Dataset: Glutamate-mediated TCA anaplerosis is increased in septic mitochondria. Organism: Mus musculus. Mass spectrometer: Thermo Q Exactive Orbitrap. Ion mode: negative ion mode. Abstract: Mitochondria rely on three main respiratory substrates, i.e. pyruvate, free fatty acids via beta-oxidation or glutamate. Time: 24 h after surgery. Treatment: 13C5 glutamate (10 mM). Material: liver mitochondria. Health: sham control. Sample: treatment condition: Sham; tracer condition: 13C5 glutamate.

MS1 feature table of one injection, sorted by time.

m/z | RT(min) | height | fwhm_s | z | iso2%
159.103 | 5.81 | 1.1e6 | 9 | 1 | -
127.015 | 5.81 | 8.8e5 | 18 | - | -
233.066 | 5.81 | 8.4e5 | 98 | 1 | -
122.025 | 5.81 | 7.8e5 | 11 | - | -
187.109 | 5.81 | 3.3e5 | 11 | 1 | -
122.025 | 5.83 | 6.6e5 | 2 | - | -
101.025 | 5.84 | 5.6e5 | 5 | - | -
222.100 | 5.87 | 1.1e6 | 4 | 1 | -
391.136 | 5.87 | 2.2e5 | 7 | - | -
87.045 | 5.88 | 1.0e6 | 18 | - | -
122.025 | 5.88 | 7.7e5 | 5 | - | -
112.052 | 5.88 | 3.7e5 | 3 | - | -
203.068 | 5.89 | 4.4e6 | 6 | 1 | 1
215.141 | 5.89 | 1.6e6 | 15 | - | -
140.108 | 5.89 | 1.6e6 | 15 | - | -
156.103 | 5.89 | 1.6e6 | 108 | - | -
153.067 | 5.89 | 1.3e6 | 5 | - | -
226.055 | 5.89 | 3.6e5 | 566 | - | -
159.078 | 5.89 | 2.9e5 | 6 | - | -
205.110 | 5.89 | 2.3e5 | 46 | - | -
173.093 | 5.89 | 2.1e5 | 8 | - | -
121.030 | 5.93 | 6.9e5 | 5 | 1 | -
159.103 | 5.97 | 8.2e5 | 17 | - | -
75.009 | 5.97 | 6.9e5 | 4 | - | -
140.108 | 5.99 | 1.4e6 | 5 | - | -
132.049 | 5.99 | 1.1e6 | 39 | - | -
132.049 | 6.02 | 1.9e6 | 2 | 1 | -
140.108 | 6.03 | 1.3e6 | 5 | - | -
157.091 | 6.04 | 8.2e5 | 7 | - | -
151.055 | 6.04 | 2.9e5 | 11 | - | -
135.057 | 6.05 | 6.2e5 | 3 | - | -
238.095 | 6.06 | 5.1e5 | 7 | - | -
233.079 | 6.07 | 1.2e6 | 8 | 1 | -
150.056 | 6.08 | 2.0e5 | 123 | - | -
219.063 | 6.09 | 1.2e6 | 7 | 1 | -
87.045 | 6.09 | 1.2e6 | 7 | - | -
151.069 | 6.10 | 1.3e6 | 3 | - | -
150.523 | 6.10 | 5.5e5 | 6 | 2 | -
88.059 | 6.10 | 2.6e5 | 7 | - | -
151.067 | 6.11 | 2.5e6 | 7 | - | -
146.046 | 6.11 | 1.4e6 | 5 | - | -
835.374 | 6.11 | 1.2e6 | 6 | 1 | -
302.130 | 6.11 | 1.2e6 | 7 | - | -
683.307 | 6.11 | 8.4e5 | 5 | - | -
149.056 | 6.11 | 8.3e5 | 7 | - | -
75.009 | 6.11 | 7.9e5 | 6 | - | -
101.025 | 6.11 | 6.4e5 | 20 | 1 | 10
987.439 | 6.11 | 6.1e5 | 5 | - | -
758.839 | 6.11 | 5.9e5 | 5 | - | -
834.872 | 6.11 | 4.5e5 | 5 | - | -
107.067 | 6.11 | 4.4e5 | 6 | - | -
89.043 | 6.11 | 3.4e5 | 8 | - | -
986.938 | 6.11 | 3.1e5 | 3 | 1 | -
682.805 | 6.11 | 2.5e5 | 6 | - | -
105.066 | 6.11 | 2.4e6 | 5 | - | -
759.341 | 6.11 | 2.0e6 | 5 | 1 | -
911.407 | 6.11 | 1.6e6 | 6 | 1 | -
134.036 | 6.11 | 1.2e6 | 7 | - | -
607.274 | 6.11 | 1.1e6 | 6 | - | -
151.057 | 6.11 | 7.6e5 | 9 | - | -
150.524 | 6.11 | 5.2e5 | 6 | 2 | -
151.072 | 6.11 | 5.2e5 | 4 | - | -
151.605 | 6.11 | 5.0e5 | 6 | - | -
151.052 | 6.11 | 4.6e5 | 5 | - | -
455.204 | 6.11 | 3.9e5 | 5 | - | -
151.082 | 6.11 | 3.6e5 | 3 | - | -
102.056 | 6.11 | 3.0e5 | 9 | - | -
910.404 | 6.11 | 2.8e5 | 5 | 2 | -
104.054 | 6.11 | 2.3e5 | 7 | - | -
151.053 | 6.12 | 3.6e5 | 5 | - | -
212.076 | 6.13 | 4.9e6 | 3 | - | -
151.068 | 6.13 | 1.1e6 | 9 | - | -
133.050 | 6.13 | 8.8e5 | 6 | - | -
105.038 | 6.13 | 6.5e5 | 10 | - | -
151.070 | 6.13 | 6.1e5 | 6 | - | -
151.071 | 6.13 | 4.0e5 | 8 | - | -
151.111 | 6.13 | 3.2e5 | 3 | - | -
121.030 | 6.14 | 6.8e5 | 14 | - | -
151.078 | 6.14 | 2.6e5 | 9 | - | -
151.071 | 6.15 | 4.0e5 | 9 | - | -
167.058 | 6.15 | 2.5e5 | 7 | - | -
89.025 | 6.16 | 6.6e5 | 16 | - | -
151.044 | 6.16 | 2.5e5 | 3 | - | -
140.108 | 6.17 | 1.4e6 | 5 | - | -
274.105 | 6.17 | 1.2e6 | 10 | 1 | -
260.089 | 6.20 | 1.6e6 | 3 | - | -
156.103 | 6.21 | 1.5e6 | 18 | - | -
246.074 | 6.22 | 3.9e5 | 10 | 1 | -
278.115 | 6.28 | 2.5e5 | 16 | - | -
260.089 | 6.29 | 4.0e6 | 11 | 1 | 1
119.035 | 6.30 | 3.0e5 | 3 | - | -
341.089 | 6.30 | 2.9e5 | 16 | - | -
208.065 | 6.31 | 9.6e5 | 5 | - | -
160.117 | 6.31 | 8.2e5 | 21 | 1 | -
105.038 | 6.31 | 7.8e5 | 43 | - | -
203.068 | 6.31 | 5.0e5 | 8 | - | -
102.038 | 6.31 | 4.6e5 | 17 | - | -
215.141 | 6.31 | 3.8e5 | 18 | - | -
102.976 | 6.31 | 3.3e5 | 10 | - | -
205.110 | 6.31 | 3.1e5 | 27 | - | -
121.033 | 6.31 | 2.9e5 | 24 | - | -
233.078 | 6.33 | 1.4e6 | 4 | - | -
185.057 | 6.33 | 4.7e5 | 7 | 1 | -
499.168 | 6.33 | 4.3e5 | 10 | - | -
341.080 | 6.33 | 4.2e5 | 22 | - | -
434.142 | 6.33 | 3.7e5 | 9 | 1 | -
324.112 | 6.34 | 6.7e5 | 19 | - | -
119.035 | 6.34 | 2.4e5 | 3 | - | -
141.017 | 6.35 | 3.5e6 | 4 | - | -
347.097 | 6.35 | 2.5e6 | 14 | - | -
363.062 | 6.35 | 2.4e5 | 15 | - | -
521.150 | 6.36 | 3.5e5 | 13 | - | -
543.132 | 6.36 | 2.2e5 | 15 | - | -
369.079 | 6.37 | 7.4e5 | 15 | - | -
229.084 | 6.39 | 6.8e5 | 8 | 1 | -
99.009 | 6.39 | 2.7e5 | 111 | - | -
243.099 | 6.41 | 6.2e5 | 8 | 1 | -
167.021 | 6.41 | 2.5e5 | 8 | - | -
132.030 | 6.43 | 3.3e6 | 7 | - | -
219.051 | 6.44 | 2.6e5 | 37 | - | -
172.042 | 6.44 | 2.5e5 | 47 | - | -
233.066 | 6.45 | 1.9e6 | 56 | 1 | -
208.065 | 6.45 | 1.3e6 | 10 | - | -
209.022 | 6.45 | 2.1e5 | 37 | - | -
277.093 | 6.47 | 2.6e5 | 53 | - | -
328.065 | 6.48 | 2.9e5 | 19 | - | -
241.033 | 6.48 | 2.4e5 | 44 | - | -
306.083 | 6.51 | 1.1e6 | 20 | - | -
136.044 | 6.52 | 7.6e5 | 19 | - | -
88.041 | 6.52 | 3.2e5 | 22 | - | -
132.031 | 6.54 | 4.9e6 | 3 | 1 | -
119.035 | 6.55 | 2.9e5 | 13 | - | -
252.111 | 6.57 | 4.7e6 | 8 | 1 | 1
274.105 | 6.58 | 1.6e6 | 9 | 1 | -
249.031 | 6.58 | 5.4e5 | 50 | - | -
296.087 | 6.58 | 3.0e5 | 11 | - | -
269.076 | 6.58 | 2.9e5 | 9 | - | -
274.093 | 6.58 | 2.5e5 | 9 | - | -
214.034 | 6.59 | 2.8e5 | 18 | - | -
255.048 | 6.66 | 1.9e6 | 97 | - | -
156.103 | 6.66 | 1.6e6 | 151 | - | -
208.065 | 6.66 | 1.3e6 | 135 | - | -
236.016 | 6.66 | 3.1e5 | 22 | - | -
119.035 | 6.66 | 2.9e5 | 7 | - | -
211.034 | 6.66 | 2.5e5 | 16 | - | -
171.042 | 6.66 | 2.3e5 | 16 | - | -
132.067 | 6.66 | 2.2e5 | 135 | - | -
119.035 | 6.74 | 3.3e5 | 8 | - | -
217.084 | 6.77 | 2.4e6 | 10 | 1 | -
239.066 | 6.78 | 9.3e5 | 11 | 1 | -
272.162 | 6.78 | 4.9e5 | 17 | - | -
199.073 | 6.78 | 3.5e5 | 10 | - | -
201.052 | 6.78 | 3.1e5 | 14 | - | -
337.052 | 6.79 | 2.7e5 | 108 | - | -
219.063 | 6.79 | 2.6e5 | 15 | - | -
241.045 | 6.80 | 3.4e5 | 14 | - | -
133.052 | 6.83 | 3.4e6 | 2 | - | -
333.108 | 6.89 | 3.7e5 | 14 | 1 | -
280.177 | 6.97 | 3.0e5 | 105 | - | -
119.035 | 6.99 | 3.8e5 | 3 | - | -
361.139 | 6.99 | 1.9e5 | 16 | - | -
279.136 | 7.00 | 2.2e6 | 16 | 1 | -
269.076 | 7.04 | 7.8e5 | 11 | 1 | -
247.094 | 7.05 | 2.3e6 | 11 | 1 | -
242.079 | 7.07 | 3.2e5 | 14 | - | -
282.072 | 7.07 | 2.5e5 | 16 | - | -
292.131 | 7.08 | 2.9e6 | 12 | 1 | -
260.090 | 7.08 | 4.3e5 | 17 | 1 | -
221.094 | 7.17 | 1.9e6 | 13 | 1 | -
329.116 | 7.17 | 3.9e5 | 14 | - | -
119.035 | 7.20 | 3.8e5 | 12 | - | -
154.012 | 7.25 | 9.9e5 | 39 | - | -
140.108 | 7.27 | 1.9e6 | 158 | - | -
322.188 | 7.27 | 6.0e5 | 142 | - | -
262.167 | 7.27 | 5.9e5 | 148 | - | -
98.061 | 7.27 | 2.5e5 | 150 | - | -
225.050 | 7.28 | 5.8e5 | 16 | - | -
185.057 | 7.28 | 4.2e5 | 20 | - | -
203.068 | 7.28 | 3.5e5 | 15 | - | -
119.035 | 7.30 | 3.9e5 | 5 | - | -
231.136 | 7.31 | 2.8e5 | 105 | - | -
209.005 | 7.31 | 2.2e5 | 117 | - | -
330.168 | 7.34 | 2.1e5 | 10 | - | -
202.988 | 7.38 | 3.0e5 | 114 | - | -
127.002 | 7.39 | 1.7e6 | 78 | - | -
313.145 | 7.41 | 3.0e5 | 8 | - | -
233.097 | 7.50 | 1.2e6 | 12 | 1 | -
119.035 | 7.50 | 4.3e5 | 13 | - | -
155.119 | 7.50 | 3.6e5 | 12 | - | -
255.061 | 7.57 | 5.1e5 | 18 | - | -
215.068 | 7.57 | 3.1e5 | 17 | - | -
233.079 | 7.60 | 4.7e5 | 18 | 1 | -
119.035 | 7.60 | 4.7e5 | 4 | - | -
187.010 | 7.60 | 2.0e5 | 118 | - | -
103.040 | 7.61 | 3.2e6 | 50 | - | -
119.035 | 7.65 | 4.2e5 | 5 | - | -
171.028 | 7.73 | 5.0e5 | 102 | - | -
119.035 | 7.73 | 4.2e5 | 5 | - | -
291.008 | 7.78 | 2.1e5 | 97 | - | -
134.048 | 7.79 | 3.0e6 | 46 | - | -
119.035 | 7.85 | 4.5e5 | 21 | - | -
134.048 | 7.88 | 3.8e6 | 4 | - | -
317.113 | 7.89 | 1.6e6 | 10 | 1 | -
399.116 | 7.89 | 3.1e5 | 10 | 1 | -
195.052 | 7.91 | 4.3e5 | 37 | - | -
114.020 | 7.96 | 2.9e5 | 383 | - | -
303.097 | 7.97 | 1.2e6 | 10 | 1 | -
385.100 | 7.97 | 2.3e5 | 10 | - | -
252.108 | 7.99 | 1.1e6 | 8 | - | -
299.139 | 7.99 | 2.7e5 | 5 | - | -
103.040 | 8.00 | 4.2e6 | 15 | - | -
451.269 | 8.00 | 2.5e5 | 10 | 1 | -
351.180 | 8.00 | 2.0e5 | 8 | - | -
333.108 | 8.01 | 9.3e5 | 9 | - | -
374.134 | 8.01 | 3.0e5 | 8 | 1 | -
292.131 | 8.02 | 3.3e6 | 8 | 1 | -
133.052 | 8.05 | 1.1e6 | 4 | - | -
103.040 | 8.06 | 4.4e6 | 6 | - | -
320.162 | 8.07 | 4.6e5 | 11 | - | -
518.202 | 8.08 | 2.1e5 | 7 | 1 | -
133.052 | 8.09 | 1.1e6 | 2 | - | -
277.120 | 8.09 | 2.2e5 | 27 | - | -
302.067 | 8.11 | 3.3e6 | 5 | 1 | 33
370.138 | 8.11 | 1.3e6 | 5 | 1 | 6
312.096 | 8.11 | 8.7e5 | 5 | 1 | -
135.044 | 8.11 | 7.8e5 | 5 | - | -
342.106 | 8.11 | 3.9e5 | 6 | - | -
408.115 | 8.11 | 2.8e5 | 5 | - | -
327.109 | 8.11 | 2.8e5 | 5 | - | -
356.122 | 8.11 | 2.6e5 | 5 | - | -
92.026 | 8.11 | 2.2e5 | 5 | - | -
348.093 | 8.11 | 2.0e5 | 5 | - | -
107.037 | 8.12 | 6.5e5 | 5 | - | -
378.216 | 8.12 | 3.3e5 | 7 | 1 | -
536.285 | 8.13 | 2.1e5 | 6 | 1 | -
203.024 | 8.14 | 5.1e5 | 102 | - | -
103.040 | 8.16 | 4.4e6 | 8 | - | -
119.035 | 8.16 | 3.7e5 | 6 | - | -
201.026 | 8.19 | 3.5e6 | 103 | - | -
133.052 | 8.19 | 1.1e6 | 4 | - | -
158.119 | 8.19 | 2.0e5 | 136 | - | -
313.103 | 8.21 | 8.4e5 | 7 | 1 | -
248.097 | 8.22 | 2.5e5 | 6 | - | -
321.131 | 8.23 | 2.8e6 | 5 | 1 | -
187.109 | 8.23 | 1.2e6 | 9 | 1 | -
343.113 | 8.23 | 1.0e6 | 5 | 1 | -
335.085 | 8.23 | 5.2e5 | 8 | - | -
253.081 | 8.23 | 5.2e5 | 7 | - | -
365.095 | 8.23 | 3.6e5 | 5 | - | -
172.135 | 8.23 | 2.3e5 | 8 | - | -
314.209 | 8.23 | 2.2e5 | 22 | - | -
365.158 | 8.24 | 2.8e5 | 5 | - | -
183.006 | 8.24 | 2.0e5 | 91 | - | -
247.113 | 8.26 | 2.2e6 | 8 | 1 | 5
329.116 | 8.26 | 2.1e5 | 7 | - | -
99.009 | 8.27 | 4.1e5 | 134 | - | -
133.052 | 8.28 | 9.5e5 | 6 | - | -
119.035 | 8.28 | 4.3e5 | 5 | - | -
100.004 | 8.28 | 2.4e5 | 120 | - | -
113.025 | 8.28 | 2.4e5 | 124 | - | -
347.123 | 8.29 | 1.3e6 | 7 | 1 | -
290.115 | 8.29 | 1.1e6 | 7 | 1 | -
221.094 | 8.30 | 2.4e6 | 8 | 1 | -
116.036 | 8.30 | 3.3e5 | 54 | - | -
241.106 | 8.30 | 2.2e5 | 95 | - | -
343.092 | 8.31 | 6.1e5 | 5 | - | -
155.002 | 8.31 | 3.5e5 | 111 | - | -
284.162 | 8.31 | 3.3e5 | 10 | - | -
429.127 | 8.31 | 2.5e5 | 8 | - | -
406.098 | 8.32 | 9.2e5 | 6 | 1 | -
181.010 | 8.32 | 4.4e5 | 147 | - | -
373.174 | 8.32 | 3.0e5 | 5 | - | -
360.178 | 8.35 | 5.6e5 | 6 | 1 | -
291.103 | 8.35 | 3.8e5 | 8 | 1 | -
169.012 | 8.35 | 2.0e5 | 101 | - | -
325.018 | 8.36 | 2.1e5 | 84 | - | -
142.991 | 8.36 | 1.9e5 | 81 | - | -
185.044 | 8.37 | 2.5e6 | 67 | 1 | -
223.021 | 8.37 | 2.0e6 | 91 | 1 | -
305.024 | 8.37 | 1.2e6 | 83 | - | -
105.020 | 8.37 | 8.6e5 | 21 | - | -
299.007 | 8.37 | 8.1e5 | 101 | - | -
116.973 | 8.37 | 5.1e5 | 70 | - | -
202.027 | 8.37 | 4.6e5 | 96 | - | -
387.027 | 8.37 | 4.4e5 | 74 | - | -
157.012 | 8.37 | 4.4e5 | 96 | - | -
267.047 | 8.37 | 3.9e5 | 62 | - | -
381.010 | 8.37 | 3.4e5 | 81 | - | -
156.991 | 8.37 | 2.8e5 | 123 | - | -
160.999 | 8.37 | 2.8e5 | 30 | - | -
183.028 | 8.37 | 2.8e5 | 86 | - | -
249.979 | 8.37 | 2.4e5 | 147 | - | -
287.995 | 8.37 | 2.2e5 | 109 | - | -
283.029 | 8.38 | 6.8e5 | 93 | - | -
349.050 | 8.38 | 2.2e5 | 54 | - | -
341.110 | 8.40 | 3.7e6 | 31 | - | -
423.113 | 8.40 | 2.9e5 | 19 | - | -
229.070 | 8.41 | 4.9e5 | 35 | - | -
102.976 | 8.41 | 2.2e5 | 82 | - | -
331.142 | 8.43 | 2.0e5 | 6 | - | -
116.072 | 8.43 | 1.9e5 | 8 | - | -
78.959 | 8.44 | 1.4e6 | 9 | - | -
327.118 | 8.44 | 1.1e6 | 7 | 1 | -
272.114 | 8.44 | 8.9e5 | 6 | - | -
355.089 | 8.44 | 6.0e5 | 5 | 1 | -
267.097 | 8.45 | 3.6e6 | 6 | 1 | -
349.100 | 8.45 | 1.0e6 | 6 | 1 | -
201.125 | 8.45 | 8.5e5 | 6 | 1 | -
317.113 | 8.45 | 8.2e5 | 8 | 1 | -
255.149 | 8.45 | 5.0e5 | 6 | - | -
332.135 | 8.45 | 3.0e5 | 6 | - | -
354.117 | 8.45 | 2.3e5 | 7 | - | -
371.145 | 8.45 | 2.2e5 | 8 | - | -
249.056 | 8.45 | 2.1e5 | 9 | - | -
205.138 | 8.45 | 2.0e5 | 6 | - | -
157.135 | 8.45 | 1.9e5 | 6 | - | -
227.104 | 8.46 | 3.9e5 | 6 | - | -
249.128 | 8.46 | 2.8e5 | 6 | - | -
591.179 | 8.46 | 2.1e5 | 4 | - | -
246.112 | 8.46 | 2.0e5 | 6 | - | -
151.063 | 8.48 | 4.5e6 | 22 | - | -
78.959 | 8.48 | 1.8e6 | 2 | - | -
256.125 | 8.48 | 1.3e6 | 5 | - | -
133.052 | 8.48 | 1.0e6 | 8 | - | -
136.041 | 8.48 | 5.8e5 | 438 | 1 | -
278.107 | 8.48 | 4.7e5 | 5 | - | -
134.025 | 8.48 | 2.2e5 | 441 | - | -
118.030 | 8.49 | 4.3e5 | 443 | - | -
201.039 | 8.49 | 3.1e5 | 41 | - | -
202.029 | 8.49 | 2.4e5 | 94 | - | -
168.067 | 8.49 | 2.3e5 | 93 | - | -
172.135 | 8.49 | 2.2e5 | 8 | - | -
327.047 | 8.50 | 1.7e6 | 5 | 1 | -
360.119 | 8.50 | 4.1e5 | 6 | 1 | -
409.051 | 8.50 | 3.2e5 | 5 | - | -
232.976 | 8.50 | 2.2e5 | 97 | - | -
278.115 | 8.51 | 3.9e6 | 7 | 1 | -
152.996 | 8.51 | 2.4e5 | 5 | - | -
96.970 | 8.52 | 3.6e6 | 11 | - | -
279.136 | 8.53 | 2.4e5 | 5 | - | -
401.131 | 8.54 | 1.3e6 | 30 | 1 | -
78.959 | 8.55 | 2.5e6 | 4 | - | -
298.178 | 8.55 | 9.3e5 | 8 | 1 | -
483.135 | 8.55 | 5.1e5 | 23 | 1 | -
342.113 | 8.55 | 4.3e5 | 31 | - | -
96.970 | 8.56 | 4.6e6 | 2 | - | -
221.025 | 8.56 | 3.1e5 | 60 | - | -
261.030 | 8.56 | 2.8e5 | 60 | - | -
213.073 | 8.56 | 2.0e5 | 9 | - | -
560.142 | 8.57 | 9.0e5 | 5 | 1 | -
279.567 | 8.57 | 5.9e5 | 5 | 2 | -
179.057 | 8.57 | 2.9e5 | 6 | - | -
582.124 | 8.58 | 6.0e5 | 4 | 1 | -
390.103 | 8.58 | 4.8e5 | 4 | 1 | -
308.100 | 8.59 | 2.5e6 | 5 | 1 | -
174.114 | 8.59 | 1.6e6 | 7 | 1 | -
291.990 | 8.59 | 4.9e5 | 79 | - | -
85.030 | 8.59 | 3.2e5 | 357 | - | -
234.135 | 8.59 | 2.4e5 | 18 | - | -
95.025 | 8.59 | 2.1e5 | 156 | - | -
364.962 | 8.61 | 2.0e5 | 11 | - | -
260.977 | 8.62 | 1.0e6 | 10 | 1 | -
282.959 | 8.62 | 8.0e5 | 11 | 1 | -
343.996 | 8.62 | 5.0e5 | 4 | - | -
204.052 | 8.62 | 2.6e5 | 9 | - | -
238.982 | 8.62 | 2.5e5 | 9 | - | -
194.968 | 8.62 | 2.3e5 | 11 | - | -
396.116 | 8.62 | 2.2e5 | 4 | - | -
276.942 | 8.63 | 3.9e5 | 9 | - | -
357.105 | 8.63 | 3.7e5 | 5 | - | -
280.169 | 8.64 | 1.8e6 | 10 | 1 | -
271.022 | 8.64 | 4.2e5 | 9 | - | -
174.947 | 8.64 | 3.8e5 | 6 | - | -
456.848 | 8.64 | 3.4e5 | 6 | - | -
296.164 | 8.64 | 2.6e5 | 9 | - | -
260.893 | 8.64 | 2.3e5 | 8 | - | -
242.065 | 8.64 | 2.2e5 | 5 | - | -
216.929 | 8.65 | 4.8e6 | 6 | - | -
194.947 | 8.65 | 2.8e6 | 5 | - | -
259.023 | 8.65 | 2.0e6 | 8 | 1 | -
198.918 | 8.65 | 1.7e6 | 6 | - | -
220.083 | 8.65 | 1.3e6 | 4 | 1 | -
439.087 | 8.65 | 8.4e5 | 6 | 1 | -
421.067 | 8.65 | 4.9e5 | 4 | - | -
434.866 | 8.65 | 4.9e5 | 5 | - | -
238.911 | 8.65 | 4.5e5 | 6 | - | -
412.883 | 8.65 | 4.1e5 | 4 | - | -
158.926 | 8.65 | 3.6e5 | 5 | - | -
554.825 | 8.65 | 2.5e5 | 5 | - | -
201.018 | 8.65 | 2.3e5 | 8 | - | -
652.801 | 8.65 | 2.0e5 | 4 | - | -
176.936 | 8.66 | 1.8e6 | 5 | - | -
336.888 | 8.66 | 9.6e5 | 6 | - | -
314.906 | 8.66 | 9.2e5 | 5 | - | -
298.932 | 8.66 | 6.5e5 | 7 | - | -
254.960 | 8.66 | 5.6e5 | 8 | - | -
260.964 | 8.66 | 3.4e5 | 11 | - | -
532.843 | 8.66 | 3.1e5 | 5 | - | -
292.924 | 8.66 | 2.9e5 | 4 | - | -
376.137 | 8.66 | 2.5e5 | 5 | - | -
